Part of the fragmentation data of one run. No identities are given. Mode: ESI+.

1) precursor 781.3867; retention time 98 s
81.0686:1 160.0346:1 574.4810:1 603.3250:1 619.3386:2 623.2482:1 736.3391:2 765.3774:2 767.8018:1 781.3845:100

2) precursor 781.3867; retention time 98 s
140.0641:13 204.0975:14 542.2771:21 558.2642:31 560.2812:12 619.3259:61 620.3373:32 621.3466:61 622.3500:22 781.3857:100

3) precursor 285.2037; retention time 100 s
69.0735:7 83.0828:2 119.0893:12 157.0979:6 171.1093:4 195.1267:2 243.1605:10 285.2026:100

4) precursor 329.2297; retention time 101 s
56.0207:37 79.0512:25 81.0157:29 88.0728:100 101.0196:45 119.0837:48 172.1048:37 228.2245:42 239.0201:27 300.1563:29

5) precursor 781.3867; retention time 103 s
112.0042:1 463.2043:2 494.2527:1 530.2563:1 540.2858:1 542.2574:1 582.2556:1 651.4115:1 675.1602:1 781.3876:100

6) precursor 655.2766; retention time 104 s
140.0725:1 160.0322:1 430.1675:1 443.1857:1 478.3243:2 480.3692:1 523.2259:1 640.2589:1 655.2755:100

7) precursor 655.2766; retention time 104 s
163.0744:1 193.0857:2 195.0972:2 411.2972:1 478.2274:3 537.2449:2 566.2757:1 578.2481:1 609.2004:1 655.2773:100

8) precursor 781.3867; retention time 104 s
154.0869:2 396.2110:1 521.3589:1 557.2967:1 598.7251:1 619.3347:2 620.3307:2 666.1691:1 666.2491:1 781.3859:100

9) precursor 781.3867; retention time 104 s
310.1068:2 396.1986:2 557.3295:1 558.2357:2 602.3092:2 619.3358:5 619.7454:1 738.3909:1 763.3928:2 781.3882:100

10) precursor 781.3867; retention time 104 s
108.0390:11 274.1010:15 397.1813:16 530.2706:16 542.2723:12 558.2629:13 602.3029:12 619.3354:57 621.3468:28 781.3857:100

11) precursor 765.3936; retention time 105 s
542.2751:1 585.3253:1 587.3300:1 673.3285:1 765.3950:100

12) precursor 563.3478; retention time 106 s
182.1150:3 184.1336:7 251.1398:10 260.1225:4 266.1476:3 382.2311:7 383.2409:5 432.2517:14 433.2592:8 563.3462:100

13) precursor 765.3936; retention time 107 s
256.1568:1 266.1442:1 542.2662:1 603.3253:1 765.3946:100

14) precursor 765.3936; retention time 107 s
380.2266:1 450.1998:1 511.2647:1 542.2712:2 603.3347:3 604.3293:2 604.3619:1 673.3255:1 749.3771:1 765.3937:100

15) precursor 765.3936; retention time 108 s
380.2087:1 450.2138:1 603.3410:2 604.3403:1 673.3480:1 758.3719:1 762.9037:1 765.3925:100

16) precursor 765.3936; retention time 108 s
380.2164:2 511.2924:1 512.2202:1 542.2775:2 603.3403:4 604.3411:1 604.3608:1 673.3293:1 674.3220:1 765.3925:100

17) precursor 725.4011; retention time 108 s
182.1177:5 380.2200:8 382.2350:11 432.2527:15 433.2518:8 544.2801:7 563.3487:61 564.3511:34 565.3563:13 725.3986:100

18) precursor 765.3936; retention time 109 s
450.2045:1 540.2782:1 542.2820:2 604.3538:1 673.3204:1 674.3330:1 703.3671:1 747.3585:1 748.3960:1 765.3926:100

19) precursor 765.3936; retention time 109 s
85.0261:4 279.2223:2 450.2001:2 484.2278:2 542.2526:2 603.3581:1 673.3256:4 674.3397:1 723.4690:1 765.3941:100

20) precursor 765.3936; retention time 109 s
380.2168:34 450.2067:25 492.2100:10 542.2688:78 543.2676:33 603.3382:28 604.3411:16 673.3308:37 674.3320:10 765.3934:100

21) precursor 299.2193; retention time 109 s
69.0675:5 81.0671:3 89.0645:1 283.1116:3 299.2180:100

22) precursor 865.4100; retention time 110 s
140.0674:1 520.2114:1 585.3297:1 604.3564:1 642.2836:1 703.5385:1 773.3408:1 848.3737:1 865.4120:100

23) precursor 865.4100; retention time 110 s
535.2271:1 603.3447:1 640.3047:1 642.2714:1 642.2928:1 773.3364:1 774.3705:1 847.4005:1 865.4132:100

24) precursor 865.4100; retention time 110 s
380.2241:8 511.2756:6 603.3392:23 604.3434:12 605.3521:6 642.2890:17 643.2971:8 773.3470:16 847.3968:8 865.4112:100

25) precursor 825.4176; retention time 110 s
182.1132:7 251.1411:12 382.2346:8 432.2525:25 433.2533:13 563.3498:100 564.3495:32 565.3606:24 566.3604:6 825.4167:21

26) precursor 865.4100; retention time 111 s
304.1797:1 769.1597:1 865.4097:100

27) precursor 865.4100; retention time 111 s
330.1728:1 550.2171:1 552.3538:1 603.3333:2 605.3480:1 642.2860:1 656.3084:1 766.3658:1 773.3271:1 865.4099:100

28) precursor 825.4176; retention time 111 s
133.1013:3 260.1284:4 300.1585:3 432.2467:6 433.2534:5 563.3458:39 564.3485:8 565.3549:6 644.3055:4 825.4166:100

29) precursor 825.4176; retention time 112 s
251.1390:28 252.1423:11 274.1410:11 382.2380:22 432.2498:27 433.2626:16 563.3470:100 564.3492:56 565.3629:38 825.4137:23

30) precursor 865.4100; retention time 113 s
642.3159:1 766.3865:1 773.3480:1 847.4233:1 865.4114:100

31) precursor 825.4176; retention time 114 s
251.1427:9 260.1274:6 432.2488:8 433.2571:8 449.2681:7 563.3457:31 564.3409:8 565.3605:7 566.3644:7 825.4131:100

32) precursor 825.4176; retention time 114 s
182.1160:11 234.1092:13 251.1378:8 382.2263:9 432.2478:37 434.2521:10 563.3458:100 564.3505:35 565.3594:25 825.4231:21

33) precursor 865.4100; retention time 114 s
542.2811:1 701.3008:1 722.4078:1 749.5156:1 773.3424:3 842.4272:1 847.2678:2 861.7141:1 863.3082:1 865.4069:100

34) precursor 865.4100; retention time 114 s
542.3472:2 550.2414:2 599.3131:2 603.3296:7 604.3275:1 606.3351:1 642.2722:2 829.6202:4 847.4148:2 865.4055:100

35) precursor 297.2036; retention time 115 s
237.1329:2 253.1591:4 282.2812:5 297.2023:100

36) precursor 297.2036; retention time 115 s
62.0576:4 71.0463:14 84.9599:25 118.0855:6 255.1401:7 282.2791:7 282.3051:9 297.2046:100

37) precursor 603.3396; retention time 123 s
111.0285:13 204.1009:51 288.1540:100 289.1576:15 330.1639:27 380.2216:94 381.2226:49 423.2268:17 511.2722:20 603.3418:21

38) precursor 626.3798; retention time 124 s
71.0488:11 114.1281:43 143.0899:9 193.0836:30 255.2001:10 416.2896:3 417.2790:8 429.9099:4 432.2865:5 626.3795:100

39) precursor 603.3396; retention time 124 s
62.0601:38 204.0952:33 217.0742:19 230.2461:100 231.2513:30 264.1250:18 368.1712:20 380.2223:45 382.2314:18 568.3636:20

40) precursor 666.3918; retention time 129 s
59.0578:6 118.0843:2 219.1296:7 504.3349:7 504.4217:3 505.8283:2 506.3577:3 549.2227:4 579.3860:3 666.3920:100

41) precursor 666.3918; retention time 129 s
137.0686:3 160.0353:7 170.0794:6 408.0284:4 504.3418:27 505.3364:17 506.3501:5 594.3818:3 600.2662:12 666.3927:100

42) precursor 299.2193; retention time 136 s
85.0983:1 140.0481:1 221.2595:1 236.1181:3 246.2272:1 282.2776:10 283.2809:2 299.2183:100

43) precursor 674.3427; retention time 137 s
300.2968:3 533.8889:4 558.3757:4 650.9343:1 674.3474:100

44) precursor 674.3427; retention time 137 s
89.0630:6 137.0611:4 194.0816:3 279.0266:3 300.2848:6 397.1586:3 465.3231:3 512.2891:4 513.2906:3 674.3417:100

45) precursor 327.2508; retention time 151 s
57.0718:100 70.0638:24 88.0785:97 209.1408:58

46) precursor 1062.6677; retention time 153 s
707.4333:1 843.5932:1 976.2393:1 1032.5594:1 1056.8895:1 1057.9478:1 1060.4559:1 1062.6688:100

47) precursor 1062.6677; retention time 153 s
368.1821:2 707.4506:1 717.3914:1 832.5345:1 949.5361:2 1007.8428:1 1062.6675:100

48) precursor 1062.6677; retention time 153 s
110.0247:2 442.4886:2 594.3649:1 661.4234:1 684.4465:2 707.4266:6 818.4921:4 819.4855:2 833.4930:1 1062.6725:100

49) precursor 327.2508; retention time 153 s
213.1600:1 310.3178:7 327.2541:100

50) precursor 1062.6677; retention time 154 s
832.4806:3 1056.6709:1 1057.2048:1 1057.4329:1 1058.4194:1 1059.6122:1 1062.6633:100

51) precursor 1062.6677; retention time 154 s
132.0981:2 689.4116:1 715.5988:3 831.7524:2 933.4177:1 1010.6165:7 1062.6604:100

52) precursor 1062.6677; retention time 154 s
140.0769:10 209.1412:7 245.1849:12 351.2198:4 369.8723:6 513.3640:6 818.4631:6 1043.5443:5 1050.3019:6 1062.6576:100

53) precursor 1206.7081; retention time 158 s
69.0606:6 360.2044:3 439.6556:1 650.2620:1 707.4317:2 946.2017:1 1044.6682:2 1045.6597:4 1189.5677:1 1206.7067:100

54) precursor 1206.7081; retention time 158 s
703.4643:2 806.0627:4 854.4122:2 1040.6130:3 1040.6761:4 1044.6439:12 1045.6415:8 1046.8873:2 1047.0325:2 1206.7054:100

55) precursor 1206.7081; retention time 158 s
527.9707:4 707.4410:5 800.4543:4 1019.6946:5 1044.6519:57 1045.6538:39 1046.6555:11 1058.6124:4 1060.5918:5 1206.7065:100

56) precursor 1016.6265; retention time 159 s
707.4262:1 1016.6311:100

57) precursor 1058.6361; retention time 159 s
270.7872:2 481.2660:1 490.0349:2 672.4226:4 802.5463:2 958.4952:3 1001.9009:2 1051.8387:3 1058.6443:100

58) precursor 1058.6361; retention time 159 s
463.2490:5 481.2722:5 688.4684:6 718.3991:5 862.4391:5 937.3646:6 946.5429:5 947.5544:5 1030.6064:3 1058.6331:100

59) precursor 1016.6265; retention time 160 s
773.4384:1 1016.6317:100

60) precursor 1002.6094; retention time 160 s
150.0479:1 987.9203:1 997.9796:1 1002.6144:100

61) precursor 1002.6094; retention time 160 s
580.3474:1 822.7940:1 943.6357:1 1002.6168:100

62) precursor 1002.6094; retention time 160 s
132.1036:1 171.9774:1 377.2497:1 384.9174:1 477.2299:1 580.3516:1 595.3342:1 772.4373:1 931.6554:1 1002.6159:100

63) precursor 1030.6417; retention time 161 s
1030.6450:100

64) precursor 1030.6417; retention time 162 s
1030.6445:100

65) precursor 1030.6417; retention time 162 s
1030.6443:100

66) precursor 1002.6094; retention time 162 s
614.2221:5 629.4390:3 936.5272:3 953.5748:3 1002.6075:100

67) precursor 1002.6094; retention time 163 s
370.2778:8 680.3989:2 741.2193:2 981.6043:3 997.7674:2 1002.6027:100

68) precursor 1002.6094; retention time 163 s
377.2488:14 566.3051:5 675.7079:5 679.4131:6 772.4280:4 790.4713:8 932.6580:10 989.9963:4 997.6049:4 1002.6024:100

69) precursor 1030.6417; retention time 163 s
1030.6467:100

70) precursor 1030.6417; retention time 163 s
924.1093:1 1030.6471:100

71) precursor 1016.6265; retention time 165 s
480.2769:1 1016.6266:100

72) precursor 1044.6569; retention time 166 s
933.6205:1 1044.6604:100

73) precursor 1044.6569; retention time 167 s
1044.6586:100 1044.9679:1

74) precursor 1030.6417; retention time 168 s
728.4756:1 1030.6462:100

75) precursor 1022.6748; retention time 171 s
86.0992:1 484.3525:1 671.4290:3 672.4232:1 677.4617:1 943.4518:1 1004.6699:1 1022.6833:100

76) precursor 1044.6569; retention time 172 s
1044.6625:100

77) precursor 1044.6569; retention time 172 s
1044.6594:100 1044.9943:1 1045.0758:1

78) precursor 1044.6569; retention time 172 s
1044.6617:100

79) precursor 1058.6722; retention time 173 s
707.4570:1 1058.6759:100

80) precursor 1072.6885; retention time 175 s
320.2279:1 391.2799:1 594.3324:1 685.4811:2 790.4534:1 828.5013:1 829.5117:1 844.4771:1 959.5865:1 1072.6967:100

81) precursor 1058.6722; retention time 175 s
1058.6769:100 1059.1077:1

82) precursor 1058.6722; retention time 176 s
320.2265:1 1058.6768:100

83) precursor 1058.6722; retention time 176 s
463.2442:1 1058.6787:100

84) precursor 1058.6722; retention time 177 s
167.0364:1 525.5220:1 618.2661:1 1058.6816:100

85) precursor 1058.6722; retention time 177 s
345.3809:1 481.2661:2 530.2808:1 546.2798:1 582.8095:1 676.7076:1 717.4861:2 1003.1093:1 1028.7371:1 1058.6814:100

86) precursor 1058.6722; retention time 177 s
55.0525:2 263.1398:1 322.1878:1 457.0686:1 693.4051:1 742.4836:1 846.5128:1 946.5878:1 970.6210:1 1058.6820:100

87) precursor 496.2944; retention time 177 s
242.2959:12 496.2999:100

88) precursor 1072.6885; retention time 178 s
198.1178:1 1072.6938:100

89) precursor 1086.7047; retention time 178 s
591.8770:1 729.0746:1 989.6646:1 1018.7378:1 1080.5494:1 1086.7081:100

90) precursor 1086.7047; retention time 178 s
301.2746:1 320.2345:1 861.5324:1 1002.0349:1 1079.2570:1 1086.7048:100

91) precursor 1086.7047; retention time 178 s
88.0367:2 288.9553:1 391.2682:1 413.3001:2 514.3564:1 556.6256:2 737.5341:2 757.7765:3 1070.6268:2 1086.7032:100

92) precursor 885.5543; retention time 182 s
631.3326:2 658.3570:1 885.5609:100

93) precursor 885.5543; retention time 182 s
85.0268:1 97.0243:1 145.0479:1 631.3417:1 645.3450:1 657.3312:1 885.5586:100

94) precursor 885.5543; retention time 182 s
128.0362:1 285.2398:2 631.3272:10 632.3273:2 643.3335:2 645.3464:7 647.3317:1 657.3433:3 658.3402:2 885.5593:100

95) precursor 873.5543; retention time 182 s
87.0400:1 631.3303:1 873.5582:100

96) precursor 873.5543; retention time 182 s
55.0155:1 85.0284:1 95.0873:1 631.3254:2 645.3376:2 873.5588:100

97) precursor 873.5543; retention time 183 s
632.3164:1 645.3451:1 763.0594:1 868.9175:1 873.5609:100

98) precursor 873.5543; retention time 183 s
59.0503:1 347.0787:1 617.3221:1 631.3370:2 632.3239:1 632.3665:1 645.3308:2 868.6703:1 870.7137:1 873.5583:100

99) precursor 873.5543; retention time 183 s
69.0331:2 327.2448:1 405.1278:2 618.3182:1 631.3236:14 632.3380:4 645.3573:2 660.3462:1 711.4983:1 873.5579:100

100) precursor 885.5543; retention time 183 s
163.1090:1 405.1347:1 631.3235:1 879.8723:1 885.5552:100

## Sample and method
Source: Antarctic bacteria
Acquired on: Agilent QTOF
Medium: SCA
Treatment: untreated control
Dataset: Genomic and metabolomic analysis of Antarctic bacteria revealed culture and elicitation conditions for the production of antimicrobial compounds
Keywords: Metabolome, Antarctic, Bacteria
